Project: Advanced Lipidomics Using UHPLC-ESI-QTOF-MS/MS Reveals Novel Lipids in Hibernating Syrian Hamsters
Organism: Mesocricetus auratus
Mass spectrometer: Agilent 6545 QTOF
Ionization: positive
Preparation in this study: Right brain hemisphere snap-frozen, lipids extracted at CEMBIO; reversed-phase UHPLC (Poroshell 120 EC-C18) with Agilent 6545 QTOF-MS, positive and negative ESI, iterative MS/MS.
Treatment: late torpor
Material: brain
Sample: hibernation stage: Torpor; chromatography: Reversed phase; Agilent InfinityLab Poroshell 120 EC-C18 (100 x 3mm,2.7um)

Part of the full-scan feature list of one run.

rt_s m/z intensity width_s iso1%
867 992.901 4.4e2 7 -
868 269.035 2.5e3 351 -
868 983.873 1.1e3 7 71
868 107.967 1.0e3 337 -
868 409.372 8.5e2 336 -
868 256.299 4.6e2 16 -
868 227.215 4.5e2 11 -
868 737.540 4.5e2 13 -
868 339.037 4.5e2 9 -
869 227.001 9.2e2 8 -
869 964.935 7.3e2 15 -
869 898.972 5.7e2 95 -
869 477.030 5.5e2 37 -
869 639.613 4.6e2 8 -
870 724.516 7.1e2 246 -
870 371.228 6.0e2 94 -
870 262.981 5.2e2 12 -
870 673.529 4.9e2 22 -
871 221.117 7.7e2 9 -
871 167.964 6.8e2 17 -
871 378.330 5.7e2 21 -
871 632.996 5.4e2 21 -
871 228.196 5.3e2 11 -
872 760.578 6.0e2 7 -
872 765.744 5.9e2 24 -
872 383.329 5.5e2 7 -
872 797.018 4.6e2 8 -
873 881.756 2.6e3 8 46
873 897.731 2.2e3 10 56
873 165.138 7.3e2 17 -
873 297.201 4.5e2 10 -
874 855.741 1.8e3 10 51
874 872.718 8.1e2 11 -
874 358.367 6.4e2 25 -
874 309.228 6.3e2 51 -
874 430.293 6.3e2 16 -
874 697.652 6.1e2 41 -
874 238.987 5.2e2 11 -
875 969.858 1.4e3 9 75
875 128.126 1.3e3 15 -
